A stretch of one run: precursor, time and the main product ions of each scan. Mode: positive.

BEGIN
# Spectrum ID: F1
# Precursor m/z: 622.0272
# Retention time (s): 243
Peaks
94.0656 6%,
129.1048 12%,
148.0063 7%,
228.1375 8%,
247.9459 7%,
331.9561 9%,
399.0840 7%,
482.2372 7%,
540.0029 12%,
545.2374 10%,
552.8725 7%,
559.6280 8%,
575.2927 10%,
592.6594 7%,
609.8594 7%,
619.7871 11%,
620.3280 9%,
622.0276 100%
END

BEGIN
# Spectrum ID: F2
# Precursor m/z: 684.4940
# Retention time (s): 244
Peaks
173.1274 3%,
180.0978 4%,
206.1180 49%,
207.1227 9%,
246.9857 4%,
277.1898 4%,
287.1391 3%,
291.1440 3%,
294.2220 3%,
448.3414 6%,
462.3528 6%,
463.1680 3%,
591.2564 3%,
621.3582 3%,
666.4769 6%,
676.2709 3%,
682.4590 5%,
684.4947 100%
END

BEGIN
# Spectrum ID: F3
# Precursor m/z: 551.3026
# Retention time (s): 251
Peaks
147.1126 26%,
149.0950 26%,
161.1281 23%,
189.1634 47%,
199.1485 29%,
203.1808 23%,
273.1822 22%,
301.1481 36%,
453.3394 87%,
469.2607 24%,
471.3495 29%,
487.2702 50%,
505.2842 26%,
523.2979 90%,
524.2952 36%,
533.2881 36%,
536.2214 23%,
551.3094 100%
END

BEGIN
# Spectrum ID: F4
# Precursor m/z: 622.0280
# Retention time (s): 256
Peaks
97.0626 7%,
171.1118 10%,
175.1066 8%,
177.0576 10%,
215.1540 9%,
251.0867 7%,
254.1275 7%,
255.0876 9%,
285.1914 10%,
328.1520 8%,
389.7400 11%,
393.9660 8%,
445.2293 16%,
457.9818 11%,
521.6443 8%,
540.0059 9%,
543.1918 8%,
622.0318 100%
END

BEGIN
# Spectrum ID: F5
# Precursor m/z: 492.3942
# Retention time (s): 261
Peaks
147.1206 27%,
149.1344 31%,
161.1294 25%,
397.2448 22%,
412.3241 42%,
447.8736 31%,
456.3661 98%,
456.8722 85%,
457.3831 30%,
465.3795 100%,
466.3728 22%,
474.3383 23%,
474.3887 63%,
474.8837 62%,
483.3895 25%,
483.8985 42%,
490.2794 25%,
492.3899 43%
END

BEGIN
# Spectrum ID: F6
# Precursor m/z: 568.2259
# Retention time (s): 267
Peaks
121.0984 7%,
173.1340 7%,
373.2762 10%,
393.2099 18%,
394.1996 7%,
411.2216 41%,
412.2204 12%,
429.2305 30%,
430.2307 6%,
447.2445 16%,
448.2410 12%,
470.2960 6%,
509.1938 15%,
527.2007 57%,
528.1973 14%,
545.2090 100%,
546.2037 25%,
561.1841 7%
END

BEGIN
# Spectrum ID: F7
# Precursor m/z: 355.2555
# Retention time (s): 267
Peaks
107.0874 4%,
110.0726 3%,
133.0994 6%,
161.1370 3%,
170.1044 4%,
170.7906 3%,
181.1154 5%,
213.1645 7%,
214.1622 4%,
222.0492 4%,
277.2412 4%,
289.1635 4%,
299.1094 3%,
305.1344 10%,
309.2541 3%,
341.6572 5%,
353.2343 8%,
355.2529 100%
END

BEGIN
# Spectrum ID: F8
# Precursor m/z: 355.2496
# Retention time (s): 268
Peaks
117.0686 32%,
135.1195 71%,
147.1159 32%,
157.1015 56%,
193.1079 40%,
208.1462 32%,
211.2129 38%,
227.1732 41%,
235.1639 32%,
254.2023 46%,
255.2101 40%,
261.1818 32%,
299.1531 35%,
305.1403 40%,
310.1531 33%,
314.6706 38%,
344.1808 33%,
353.2441 100%
END

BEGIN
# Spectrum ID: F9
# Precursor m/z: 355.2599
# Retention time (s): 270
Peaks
95.0392 17%,
126.1302 20%,
145.1014 25%,
149.1358 15%,
159.1150 16%,
173.1293 32%,
188.1052 13%,
193.1235 13%,
216.1360 16%,
223.1516 13%,
227.1522 14%,
231.9927 16%,
235.1731 18%,
239.1826 13%,
256.2141 15%,
309.9574 16%,
339.2479 20%,
353.2382 100%
END

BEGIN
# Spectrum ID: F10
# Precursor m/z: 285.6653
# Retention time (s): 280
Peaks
145.0972 11%,
178.0979 12%,
183.0853 11%,
185.0845 12%,
187.0898 16%,
203.0632 14%,
206.1144 19%,
215.1194 60%,
224.1261 100%,
233.1302 52%,
242.1307 31%,
251.1408 61%,
260.1461 88%,
263.1514 12%,
269.1512 25%,
271.1213 15%,
272.1562 78%,
274.1530 13%
END

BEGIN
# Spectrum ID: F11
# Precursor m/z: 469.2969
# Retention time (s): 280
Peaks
159.1150 18%,
355.2626 69%,
373.2738 27%,
401.2520 22%,
410.2583 48%,
410.7592 21%,
411.2185 26%,
419.2649 78%,
419.7653 40%,
428.2726 35%,
429.2316 56%,
431.2762 51%,
447.2400 100%,
448.2442 17%,
457.7892 83%,
458.2896 42%,
465.2525 79%,
466.2542 17%
END

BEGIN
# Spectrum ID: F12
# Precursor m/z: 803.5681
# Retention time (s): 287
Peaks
159.1182 4%,
171.1190 4%,
231.1382 5%,
254.2012 4%,
323.2349 7%,
341.2465 100%,
342.2527 22%,
343.2534 4%,
355.2635 9%,
356.2665 3%,
359.2582 56%,
360.2603 10%,
373.2715 14%,
377.2692 22%,
378.2709 8%,
412.3068 5%,
789.5521 6%,
803.5654 18%
END

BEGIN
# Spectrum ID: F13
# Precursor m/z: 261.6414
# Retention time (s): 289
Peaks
171.0663 14%,
171.1241 13%,
176.0943 16%,
195.1032 12%,
199.0802 15%,
204.1092 25%,
205.1021 14%,
207.0969 13%,
215.0187 12%,
223.1131 16%,
231.0532 13%,
232.1228 100%,
241.1289 74%,
241.2522 15%,
241.8206 14%,
241.9341 14%,
243.1212 16%,
250.1312 74%
END

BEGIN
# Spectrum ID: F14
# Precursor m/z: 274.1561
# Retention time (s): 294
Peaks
206.1287 18%,
209.1131 15%,
214.0861 17%,
215.1163 36%,
224.0932 15%,
224.1256 100%,
227.1317 26%,
228.0306 15%,
233.0859 27%,
233.1286 91%,
235.0927 23%,
241.1348 17%,
242.1353 20%,
251.1434 16%,
263.1527 90%,
264.1270 29%,
269.1017 20%,
272.1570 76%
END

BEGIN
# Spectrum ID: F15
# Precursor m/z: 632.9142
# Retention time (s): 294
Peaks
133.0993 4%,
159.1126 4%,
173.1309 5%,
355.2643 21%,
356.2655 7%,
373.2736 5%,
411.2194 6%,
419.2520 5%,
429.2287 15%,
431.2357 5%,
447.2424 66%,
448.2467 15%,
465.2516 9%,
605.8851 4%,
614.4033 6%,
623.4081 4%,
631.4112 6%,
632.9169 100%
END

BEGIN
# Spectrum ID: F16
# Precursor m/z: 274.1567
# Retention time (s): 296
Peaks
113.9624 45%,
130.0748 18%,
147.1134 29%,
185.0876 19%,
185.1348 17%,
189.0830 21%,
203.1002 31%,
206.1117 17%,
209.1176 27%,
211.1184 31%,
215.1210 49%,
224.1289 100%,
233.1355 87%,
236.1758 21%,
262.8573 18%,
263.1349 19%,
266.1488 17%,
272.1516 44%
END

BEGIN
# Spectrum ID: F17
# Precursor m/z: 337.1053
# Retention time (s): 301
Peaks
91.0531 15%,
105.0717 14%,
116.0681 14%,
194.0953 16%,
215.1812 22%,
243.1461 20%,
248.1407 17%,
281.0345 13%,
304.2097 15%,
310.0920 13%,
312.3296 23%,
316.8974 15%,
317.1765 14%,
322.2324 22%,
322.6866 14%,
334.8849 17%,
335.2230 13%,
337.1046 100%
END

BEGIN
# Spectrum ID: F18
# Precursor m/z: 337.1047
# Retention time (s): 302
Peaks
81.0735 25%,
113.9787 15%,
119.0880 17%,
135.1210 14%,
149.0124 15%,
151.1101 14%,
166.0776 15%,
247.1272 18%,
247.2571 21%,
259.1632 14%,
261.1382 14%,
308.7210 15%,
322.2285 42%,
328.2215 33%,
334.2375 49%,
334.8661 20%,
335.2270 14%,
337.1071 100%
END

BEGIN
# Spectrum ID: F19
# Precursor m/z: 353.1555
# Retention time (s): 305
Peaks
115.0368 10%,
136.0151 15%,
141.0776 13%,
147.1152 14%,
235.0826 11%,
260.0120 14%,
267.0997 11%,
294.1658 14%,
313.1182 11%,
319.2452 12%,
320.1726 14%,
322.1888 10%,
326.1659 12%,
332.1401 10%,
340.1497 11%,
351.1051 11%,
351.2056 25%,
353.1553 100%
END

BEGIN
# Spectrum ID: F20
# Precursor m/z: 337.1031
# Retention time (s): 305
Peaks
109.0982 10%,
116.9858 11%,
126.0882 10%,
146.9979 10%,
149.1267 9%,
205.1030 9%,
225.1070 10%,
233.0843 10%,
247.1382 14%,
253.0535 10%,
256.1350 12%,
268.9759 10%,
292.8872 15%,
299.1837 15%,
317.1846 9%,
317.6581 11%,
325.1746 11%,
337.1034 100%
END

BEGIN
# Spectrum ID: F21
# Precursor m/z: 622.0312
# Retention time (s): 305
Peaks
125.9881 7%,
136.0753 9%,
151.9414 7%,
168.0480 7%,
169.0982 6%,
179.0894 7%,
182.9670 8%,
270.0902 8%,
290.9296 6%,
338.9218 6%,
353.9633 8%,
413.9760 9%,
440.4834 8%,
453.0308 7%,
475.2559 6%,
477.9929 9%,
486.2656 6%,
622.0296 100%
END

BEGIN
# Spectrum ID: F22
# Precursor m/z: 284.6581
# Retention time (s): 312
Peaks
153.1040 15%,
183.0751 15%,
204.0924 16%,
205.1065 29%,
213.1172 21%,
214.1149 21%,
215.1147 16%,
219.1153 17%,
223.1152 100%,
232.1211 47%,
235.1200 15%,
241.1317 30%,
250.1303 27%,
252.8362 19%,
253.1530 30%,
262.1421 50%,
271.1463 53%,
273.1484 63%
END

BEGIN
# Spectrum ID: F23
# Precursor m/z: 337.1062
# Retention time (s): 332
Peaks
141.1301 16%,
155.0853 12%,
179.0723 11%,
180.1046 72%,
181.1022 12%,
208.0965 15%,
224.0554 19%,
231.1516 21%,
242.0748 17%,
262.0412 22%,
294.1891 14%,
316.1445 21%,
318.1685 30%,
318.6609 24%,
322.2332 15%,
325.1642 16%,
335.1823 13%,
337.1053 100%
END

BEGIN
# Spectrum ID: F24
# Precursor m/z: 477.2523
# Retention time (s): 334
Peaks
159.1145 8%,
181.1392 7%,
215.1908 7%,
309.1305 8%,
319.1793 7%,
412.7386 8%,
416.3265 7%,
430.3512 7%,
431.2432 29%,
432.2149 7%,
449.1055 12%,
449.2580 100%,
450.2586 22%,
459.3615 12%,
467.2747 7%,
469.6960 8%,
474.1729 9%,
474.3237 21%
END

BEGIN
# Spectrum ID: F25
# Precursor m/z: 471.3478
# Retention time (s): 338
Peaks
109.1042 38%,
127.1055 38%,
135.1168 49%,
147.1176 38%,
161.1335 41%,
163.1461 53%,
174.0588 42%,
175.1492 38%,
177.1640 50%,
187.1476 61%,
201.1691 51%,
234.1646 38%,
241.2043 56%,
435.2977 38%,
440.2338 38%,
453.2981 46%,
453.3366 100%,
469.3015 39%
END

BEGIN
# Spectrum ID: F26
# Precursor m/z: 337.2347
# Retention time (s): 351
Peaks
107.0860 11%,
133.1079 11%,
175.1487 12%,
231.1766 14%,
239.1608 12%,
277.1208 13%,
288.9613 10%,
307.1848 13%,
308.7084 11%,
318.6618 16%,
319.1254 12%,
319.1537 14%,
319.2601 10%,
325.1378 15%,
325.1656 12%,
334.1590 11%,
335.2131 14%,
337.2377 100%
END

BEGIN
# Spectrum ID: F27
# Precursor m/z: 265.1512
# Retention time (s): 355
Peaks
123.1231 33%,
133.0361 35%,
157.0999 32%,
162.1373 38%,
183.0879 35%,
186.0924 33%,
197.1092 32%,
224.1259 100%,
232.1137 44%,
233.1078 41%,
233.1330 36%,
235.1132 70%,
236.1163 52%,
242.1344 34%,
244.1282 34%,
245.1381 38%,
254.1354 34%,
255.1278 45%
END

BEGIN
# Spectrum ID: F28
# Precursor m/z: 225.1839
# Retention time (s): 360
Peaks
99.9856 9%,
105.0343 11%,
124.0590 9%,
134.8894 8%,
139.0725 8%,
142.9164 7%,
144.9903 12%,
149.0974 8%,
159.9691 5%,
171.0704 6%,
179.0686 11%,
181.0260 11%,
183.9649 7%,
191.0917 9%,
200.9869 5%,
205.0404 8%,
219.0562 10%,
225.1842 100%
END

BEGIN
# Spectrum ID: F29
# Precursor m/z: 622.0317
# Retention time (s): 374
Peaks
187.0795 9%,
219.9520 8%,
230.0423 24%,
246.9230 10%,
290.9315 11%,
413.9755 10%,
415.9690 12%,
459.2531 8%,
496.2653 8%,
498.2945 9%,
499.4569 11%,
523.3217 10%,
526.0366 9%,
558.0253 9%,
593.8346 10%,
608.3191 10%,
620.3197 63%,
622.0330 100%
END

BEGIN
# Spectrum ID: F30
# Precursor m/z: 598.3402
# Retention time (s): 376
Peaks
162.0555 38%,
190.0460 24%,
208.0592 100%,
209.0615 15%,
281.1044 6%,
337.2499 7%,
355.2604 42%,
356.2765 9%,
465.7325 9%,
480.2788 6%,
562.3110 6%,
566.2934 6%,
575.3360 20%,
576.3211 8%,
580.3228 13%,
581.3274 8%,
593.3058 7%,
595.2477 6%
END

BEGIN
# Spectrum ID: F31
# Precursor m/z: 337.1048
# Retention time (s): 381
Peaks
123.0493 17%,
166.9769 11%,
189.1048 15%,
197.1330 12%,
243.0973 11%,
267.1259 14%,
276.7034 19%,
291.1461 15%,
295.7016 13%,
305.6901 12%,
306.9070 11%,
309.9102 15%,
316.2070 15%,
317.2014 13%,
318.1639 14%,
319.1847 15%,
335.2193 19%,
337.1046 100%
END

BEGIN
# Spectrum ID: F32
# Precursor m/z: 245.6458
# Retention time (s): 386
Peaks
134.0668 21%,
148.0673 20%,
150.0810 20%,
165.1153 19%,
167.0701 19%,
177.0851 20%,
178.0914 30%,
183.0526 20%,
186.1388 24%,
189.0951 33%,
197.0985 25%,
221.0928 20%,
225.1287 66%,
233.1324 49%,
234.1417 100%,
237.1435 20%,
243.0887 20%,
243.1439 50%
END

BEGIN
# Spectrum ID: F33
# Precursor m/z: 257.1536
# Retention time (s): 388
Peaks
83.0872 15%,
107.0866 15%,
147.1149 13%,
177.0829 18%,
184.0956 15%,
197.0991 19%,
198.1101 14%,
216.1285 28%,
217.0726 22%,
225.1307 99%,
233.0839 15%,
233.1308 48%,
234.1389 100%,
243.1438 17%,
245.1373 19%,
246.1490 87%,
247.1477 13%,
257.1523 27%
END

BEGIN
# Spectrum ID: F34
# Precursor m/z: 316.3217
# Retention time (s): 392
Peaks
88.0758 14%,
134.1014 12%,
149.0618 14%,
165.0826 15%,
199.1715 12%,
225.0458 14%,
229.0490 14%,
243.0951 15%,
268.0531 17%,
273.1459 11%,
296.6773 15%,
300.2637 11%,
304.1703 12%,
306.1747 23%,
307.1291 11%,
308.8699 14%,
309.1447 11%,
316.3244 100%
END

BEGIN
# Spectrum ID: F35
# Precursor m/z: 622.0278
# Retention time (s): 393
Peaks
172.9606 14%,
245.9433 18%,
246.9238 11%,
247.0062 9%,
288.9243 10%,
305.0558 10%,
309.0020 9%,
393.9533 10%,
477.9734 13%,
484.2954 15%,
496.7049 9%,
501.5782 16%,
511.6221 10%,
521.2269 15%,
579.3271 15%,
598.2374 11%,
619.3934 13%,
622.0237 100%
END

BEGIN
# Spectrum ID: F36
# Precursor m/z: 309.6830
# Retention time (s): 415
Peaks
88.0407 11%,
163.0697 19%,
184.1240 11%,
210.1084 14%,
217.1444 24%,
225.1474 16%,
228.1264 14%,
248.1492 31%,
263.0123 14%,
268.1769 16%,
269.1555 12%,
271.0041 13%,
273.1676 14%,
296.6819 14%,
298.1762 100%,
298.6805 39%,
299.1742 18%,
307.1825 53%
END

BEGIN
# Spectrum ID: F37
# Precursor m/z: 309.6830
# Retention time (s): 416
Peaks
79.0550 14%,
151.0470 15%,
158.0871 10%,
173.1407 13%,
177.0124 10%,
188.0943 15%,
209.0936 11%,
243.1365 12%,
248.1413 11%,
259.0588 14%,
279.2191 14%,
287.1695 12%,
288.6888 24%,
295.6742 23%,
296.1764 25%,
297.0213 13%,
298.1745 100%,
307.1818 23%
END

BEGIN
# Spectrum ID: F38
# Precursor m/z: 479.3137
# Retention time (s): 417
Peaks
107.0842 4%,
111.0837 4%,
118.0731 4%,
194.9781 4%,
235.1629 4%,
240.9770 4%,
337.2691 4%,
343.2297 4%,
344.9323 4%,
358.2326 4%,
403.3623 5%,
425.9767 4%,
429.2686 6%,
433.0945 5%,
456.2765 4%,
456.3438 4%,
476.3113 5%,
479.3135 100%
END

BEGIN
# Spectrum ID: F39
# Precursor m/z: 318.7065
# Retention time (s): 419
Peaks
97.9921 20%,
107.0871 15%,
238.1443 14%,
248.1590 21%,
257.1643 15%,
266.1773 21%,
283.1592 16%,
283.7996 10%,
295.1674 28%,
295.6837 29%,
303.1433 11%,
304.7012 19%,
306.1582 12%,
307.1978 94%,
307.7027 100%,
316.2060 31%,
316.3149 12%,
318.7066 23%
END

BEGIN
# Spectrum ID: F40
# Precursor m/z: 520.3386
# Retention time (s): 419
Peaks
104.1085 17%,
125.0002 9%,
129.0723 6%,
132.0069 7%,
145.1084 9%,
184.0704 66%,
185.0774 7%,
188.9947 7%,
287.9617 9%,
306.2705 7%,
337.2743 8%,
353.3344 7%,
458.3760 7%,
475.9066 7%,
481.3259 7%,
502.3274 15%,
510.0023 8%,
520.3452 100%
END

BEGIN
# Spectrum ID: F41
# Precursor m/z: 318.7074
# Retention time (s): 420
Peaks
149.1378 8%,
166.1030 6%,
205.1225 7%,
215.1774 8%,
230.1473 8%,
239.1547 10%,
257.1697 16%,
266.1629 9%,
286.6838 11%,
287.1920 7%,
304.6940 16%,
306.6944 8%,
306.9502 8%,
307.1977 100%,
307.6996 49%,
308.2043 7%,
316.2033 17%,
316.7152 11%
END

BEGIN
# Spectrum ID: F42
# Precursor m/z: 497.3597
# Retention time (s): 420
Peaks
123.1202 7%,
135.1223 13%,
161.1378 8%,
175.1463 8%,
196.1717 7%,
207.1734 8%,
222.9896 8%,
233.1881 9%,
255.2076 10%,
399.3257 15%,
413.6515 7%,
421.3473 9%,
439.3572 10%,
456.2884 10%,
457.3681 62%,
458.3658 11%,
495.3109 25%,
497.3613 100%
END

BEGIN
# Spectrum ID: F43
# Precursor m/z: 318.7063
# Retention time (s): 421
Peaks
97.9887 12%,
119.0749 8%,
135.1144 12%,
149.1327 12%,
173.1312 10%,
248.1630 30%,
256.9787 10%,
257.1630 33%,
266.1677 19%,
287.2097 14%,
296.1921 8%,
301.1587 12%,
305.1939 8%,
307.1972 100%,
307.7014 25%,
308.1922 8%,
316.2008 11%,
316.7036 11%
END

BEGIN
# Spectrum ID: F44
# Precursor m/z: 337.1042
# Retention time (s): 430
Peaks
95.0855 15%,
111.0839 18%,
123.1154 12%,
172.0336 12%,
193.0206 14%,
195.1339 18%,
197.9923 14%,
235.1434 12%,
244.1364 19%,
288.8395 13%,
299.0523 13%,
307.1778 17%,
313.2777 14%,
314.0896 12%,
314.6674 12%,
333.1476 12%,
335.2198 25%,
337.1025 100%
END

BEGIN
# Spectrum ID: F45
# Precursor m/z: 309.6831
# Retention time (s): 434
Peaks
121.1017 21%,
134.1118 27%,
163.0802 18%,
166.0865 15%,
185.0103 17%,
237.1384 16%,
240.1613 21%,
244.1635 30%,
248.1489 15%,
257.1508 90%,
266.1522 100%,
267.2422 22%,
269.1509 16%,
278.1705 19%,
287.1701 28%,
289.1709 18%,
298.6784 22%,
300.1916 32%
END

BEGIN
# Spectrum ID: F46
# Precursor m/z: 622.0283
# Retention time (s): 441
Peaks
123.9988 9%,
137.0064 9%,
155.0120 9%,
180.0666 9%,
186.0761 12%,
218.9718 14%,
259.1953 9%,
329.9655 9%,
495.2801 10%,
516.1069 11%,
550.1872 10%,
559.2967 13%,
573.3521 14%,
592.3785 9%,
619.3634 37%,
620.3553 9%,
620.3941 10%,
622.0269 100%
END

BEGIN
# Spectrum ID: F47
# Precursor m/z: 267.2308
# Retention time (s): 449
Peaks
83.0842 9%,
97.0311 9%,
125.0531 7%,
154.9397 7%,
155.0016 7%,
159.9936 8%,
190.9226 9%,
191.1088 9%,
195.0109 9%,
212.1448 22%,
214.9375 7%,
224.1490 11%,
225.1502 7%,
228.9827 8%,
237.1357 10%,
246.9859 11%,
264.1048 11%,
267.2325 100%
END

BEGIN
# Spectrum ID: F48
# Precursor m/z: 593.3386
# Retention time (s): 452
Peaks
180.1010 29%,
181.1046 8%,
232.9683 3%,
241.1248 7%,
273.1582 8%,
301.0694 4%,
301.1541 100%,
302.1584 28%,
303.1387 4%,
303.1669 12%,
305.1837 8%,
406.1825 3%,
413.2155 5%,
419.0065 3%,
523.3823 3%,
531.2474 5%,
591.3138 4%,
593.3322 17%
END

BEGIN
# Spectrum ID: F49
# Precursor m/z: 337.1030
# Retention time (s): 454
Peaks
111.0817 10%,
123.0237 10%,
125.0187 21%,
172.0352 10%,
189.1643 10%,
205.1596 10%,
207.0197 12%,
233.1580 13%,
238.9009 9%,
246.1360 11%,
273.1374 10%,
276.8912 13%,
289.1439 15%,
294.8966 11%,
306.1345 16%,
319.1971 18%,
335.1668 23%,
337.1033 100%
END

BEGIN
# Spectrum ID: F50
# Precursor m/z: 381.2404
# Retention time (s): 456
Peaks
79.0546 9%,
83.0839 6%,
111.1202 10%,
113.0013 41%,
123.0102 7%,
125.1344 15%,
155.0143 10%,
169.0265 100%,
175.1147 8%,
205.0838 8%,
251.9154 11%,
255.9603 11%,
262.8588 8%,
297.1263 7%,
302.2202 8%,
332.6766 9%,
332.8744 8%,
336.1894 9%
END

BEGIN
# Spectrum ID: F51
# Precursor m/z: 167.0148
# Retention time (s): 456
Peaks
84.9604 65%,
123.0875 5%,
125.9871 37%,
127.0488 16%,
131.0022 15%,
142.9804 8%,
143.0006 9%,
143.9966 100%,
145.1294 5%,
158.0103 11%,
162.0070 46%,
163.0115 15%
END

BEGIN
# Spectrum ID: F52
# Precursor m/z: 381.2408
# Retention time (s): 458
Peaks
83.0872 9%,
117.9969 11%,
149.9300 9%,
155.0101 10%,
156.9904 9%,
168.9935 12%,
169.0252 100%,
185.1385 8%,
193.1880 11%,
198.0279 10%,
233.1302 8%,
235.0800 9%,
269.2461 8%,
331.2324 10%,
344.1112 10%,
349.2017 10%,
359.0138 13%,
381.2440 22%
END

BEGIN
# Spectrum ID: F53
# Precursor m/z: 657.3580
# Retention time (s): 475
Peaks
87.0441 9%,
109.0275 11%,
127.0392 9%,
155.0113 10%,
164.9928 7%,
171.0014 9%,
173.0203 12%,
183.0616 11%,
207.0059 37%,
281.0394 15%,
299.0495 11%,
317.0634 100%,
318.0659 12%,
456.8820 8%,
463.0878 9%,
565.3113 21%,
566.2189 9%,
602.3032 7%
END

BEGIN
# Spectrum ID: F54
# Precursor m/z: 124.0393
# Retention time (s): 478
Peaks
123.0538 12%,
123.9648 4%,
124.0036 3%,
124.0390 100%,
124.0893 11%
END

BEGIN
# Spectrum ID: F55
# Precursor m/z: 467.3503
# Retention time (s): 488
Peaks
117.0532 12%,
177.1631 19%,
189.1658 14%,
203.1766 8%,
271.2024 12%,
317.2430 10%,
357.2276 11%,
375.2377 17%,
421.1009 8%,
427.3585 20%,
428.2219 11%,
428.3552 11%,
431.2860 10%,
457.7386 8%,
458.8295 12%,
464.2992 29%,
465.3192 24%,
467.3538 100%
END

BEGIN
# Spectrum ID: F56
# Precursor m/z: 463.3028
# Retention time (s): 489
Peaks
97.0632 4%,
113.0939 4%,
147.1210 5%,
156.0730 4%,
157.1020 5%,
203.1795 5%,
213.1635 4%,
289.2520 4%,
301.2271 4%,
339.2141 5%,
357.2311 5%,
399.1686 4%,
401.3032 5%,
401.3541 4%,
425.3443 4%,
427.3553 4%,
440.7850 4%,
463.3046 100%
END

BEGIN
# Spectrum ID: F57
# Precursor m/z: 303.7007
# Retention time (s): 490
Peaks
107.0801 10%,
115.0101 8%,
121.1002 8%,
143.0384 9%,
149.1310 13%,
161.0485 11%,
232.1386 10%,
234.9921 10%,
260.1711 25%,
269.1785 10%,
276.1499 9%,
280.8840 8%,
282.1292 9%,
284.2722 9%,
291.6964 14%,
292.1929 100%,
292.6929 20%,
301.2042 11%
END

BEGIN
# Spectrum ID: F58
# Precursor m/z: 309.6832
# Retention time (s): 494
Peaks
93.0722 7%,
95.0839 6%,
97.9908 9%,
107.0860 12%,
121.1028 6%,
177.1651 9%,
201.1673 8%,
210.9030 6%,
212.9795 6%,
240.1218 6%,
240.1640 42%,
249.1682 21%,
266.1560 19%,
289.1886 7%,
291.1681 6%,
292.2630 17%,
299.2000 100%,
299.7029 43%
END

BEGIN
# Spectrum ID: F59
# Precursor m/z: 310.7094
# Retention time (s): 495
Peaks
97.9914 6%,
116.0023 9%,
133.0999 7%,
139.0218 7%,
145.1038 8%,
175.1490 7%,
231.1596 8%,
240.1633 51%,
249.1665 30%,
269.1558 8%,
287.6913 13%,
288.1951 10%,
290.1992 7%,
292.2653 19%,
299.2002 100%,
299.7038 34%,
308.2090 16%,
308.7086 12%
END

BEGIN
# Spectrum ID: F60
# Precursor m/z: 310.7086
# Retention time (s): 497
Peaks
95.0869 6%,
119.0849 6%,
135.1153 8%,
139.0174 6%,
149.1288 5%,
211.1447 10%,
231.1578 12%,
240.1656 53%,
249.1711 23%,
287.6911 7%,
292.2663 12%,
296.6979 7%,
299.1988 100%,
299.7010 41%,
300.1720 6%,
308.2069 42%,
308.7065 14%,
310.7113 10%
END

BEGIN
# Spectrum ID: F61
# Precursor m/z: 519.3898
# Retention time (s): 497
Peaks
203.1802 17%,
423.3630 26%,
441.3760 20%,
442.3718 15%,
481.3674 100%,
482.3666 33%,
487.3633 74%,
487.8666 62%,
496.3704 51%,
497.3707 18%,
498.3326 22%,
498.8722 32%,
499.3705 44%,
499.8734 28%,
503.3342 19%,
507.8771 15%,
508.3823 21%,
517.2921 27%
END

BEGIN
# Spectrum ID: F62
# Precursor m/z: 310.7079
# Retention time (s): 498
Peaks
97.9906 5%,
123.1162 3%,
173.1309 3%,
203.1803 4%,
231.1549 5%,
240.1637 25%,
249.1656 18%,
290.1930 5%,
296.6970 9%,
297.1943 4%,
299.1194 4%,
299.2007 100%,
299.7039 24%,
300.1924 4%,
308.2025 30%,
308.7101 7%,
309.1606 3%,
310.7069 6%
END

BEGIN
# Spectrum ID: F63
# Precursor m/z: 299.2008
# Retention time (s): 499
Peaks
131.0063 13%,
131.9795 11%,
154.9912 10%,
161.1297 13%,
183.1628 10%,
197.1172 10%,
205.1509 13%,
211.1374 11%,
212.0193 10%,
219.1775 10%,
229.2137 13%,
231.1573 21%,
240.1555 25%,
258.1688 11%,
287.6917 11%,
296.7012 14%,
297.1986 15%,
299.2010 100%
END

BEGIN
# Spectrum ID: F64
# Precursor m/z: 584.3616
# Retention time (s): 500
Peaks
145.0533 5%,
161.1356 5%,
177.1649 5%,
295.2351 5%,
325.6965 5%,
395.2219 6%,
502.2788 5%,
515.1155 6%,
533.3572 6%,
541.1475 6%,
543.3336 11%,
561.3474 100%,
562.3021 5%,
562.3501 24%,
564.3530 6%,
579.3557 45%,
580.3585 17%,
581.3702 5%
END

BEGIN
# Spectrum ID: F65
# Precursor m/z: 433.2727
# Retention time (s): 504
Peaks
95.0870 26%,
113.0001 32%,
121.1032 16%,
145.0941 10%,
149.1305 11%,
157.9964 14%,
169.0049 34%,
169.0263 100%,
187.0403 47%,
211.1743 12%,
247.2409 90%,
248.2407 13%,
260.1184 17%,
303.2730 12%,
313.0615 11%,
394.9385 15%,
399.2208 11%,
399.2896 11%
END

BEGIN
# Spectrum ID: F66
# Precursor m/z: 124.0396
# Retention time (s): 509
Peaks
123.0549 21%,
124.0391 100%,
124.0883 12%
END

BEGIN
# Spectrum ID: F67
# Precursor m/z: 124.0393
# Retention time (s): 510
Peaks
80.0480 7%,
124.0398 100%
END

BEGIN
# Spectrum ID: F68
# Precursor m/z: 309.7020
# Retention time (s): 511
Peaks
137.0118 10%,
149.1300 11%,
150.9593 9%,
192.9914 8%,
193.1096 8%,
224.1231 8%,
239.1568 42%,
248.1610 8%,
251.1631 10%,
257.1684 11%,
280.1547 10%,
282.0179 8%,
286.6821 15%,
295.6872 27%,
298.1929 100%,
298.6925 31%,
299.1802 14%,
307.1981 23%
END

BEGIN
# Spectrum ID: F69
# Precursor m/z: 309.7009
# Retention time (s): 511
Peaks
97.9915 16%,
105.0616 9%,
107.0849 12%,
146.0186 10%,
149.1376 9%,
187.1450 14%,
208.1346 12%,
210.1338 15%,
227.0989 10%,
239.1562 45%,
257.1672 13%,
295.6930 20%,
296.1882 20%,
298.1919 100%,
298.6927 41%,
299.2036 16%,
307.2001 55%,
307.7007 25%
END

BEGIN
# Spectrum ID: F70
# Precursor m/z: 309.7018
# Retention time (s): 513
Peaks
131.0049 8%,
181.1066 9%,
230.1510 8%,
239.1513 25%,
245.1868 8%,
248.1593 29%,
251.1617 8%,
257.1673 19%,
286.6833 36%,
295.6869 12%,
296.1855 17%,
297.1943 15%,
298.1938 100%,
298.6951 57%,
299.1970 23%,
307.2001 49%,
307.6993 9%,
309.7028 12%
END

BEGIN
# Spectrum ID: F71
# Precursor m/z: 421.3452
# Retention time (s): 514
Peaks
95.0861 67%,
109.1024 100%,
121.0993 54%,
123.1167 43%,
145.1008 73%,
173.0230 59%,
175.1478 64%,
183.0449 45%,
189.1629 75%,
211.1489 45%,
218.1956 52%,
220.9387 51%,
231.1690 51%,
285.2218 42%,
313.2441 73%,
389.4423 41%,
408.3129 85%,
419.2838 57%
END

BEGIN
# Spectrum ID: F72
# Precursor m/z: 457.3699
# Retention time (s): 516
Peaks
133.0418 42%,
145.1030 68%,
146.1054 59%,
184.0710 52%,
189.1595 58%,
199.0564 53%,
215.1811 89%,
245.1870 70%,
265.1989 47%,
281.1733 47%,
386.6523 48%,
389.1592 44%,
398.1014 50%,
419.2554 45%,
423.3293 55%,
435.8513 48%,
439.3560 100%,
455.2491 65%
END

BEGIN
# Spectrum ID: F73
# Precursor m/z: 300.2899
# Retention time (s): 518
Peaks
109.1050 7%,
123.1184 7%,
129.0892 12%,
148.9816 10%,
151.1297 8%,
174.9380 8%,
200.1549 9%,
207.0983 11%,
231.0023 9%,
239.1343 7%,
240.1678 7%,
265.0365 7%,
271.2052 12%,
277.1190 7%,
287.1910 7%,
292.0447 7%,
298.6730 7%,
300.2936 100%
END

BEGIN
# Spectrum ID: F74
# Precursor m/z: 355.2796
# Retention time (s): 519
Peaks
79.0208 10%,
108.0536 8%,
149.0607 11%,
149.1318 8%,
165.0918 10%,
210.8595 11%,
217.1902 9%,
229.8740 17%,
269.0928 11%,
273.9317 13%,
292.0521 12%,
295.2017 8%,
320.0638 10%,
324.9811 10%,
331.3078 36%,
331.7657 13%,
332.3091 17%,
355.2830 100%
END

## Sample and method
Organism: Mus musculus
Mass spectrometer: maXis
Preparation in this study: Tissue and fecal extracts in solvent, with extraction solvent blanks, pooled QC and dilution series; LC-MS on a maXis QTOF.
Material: cecum
Data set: CalTech murine model autism study
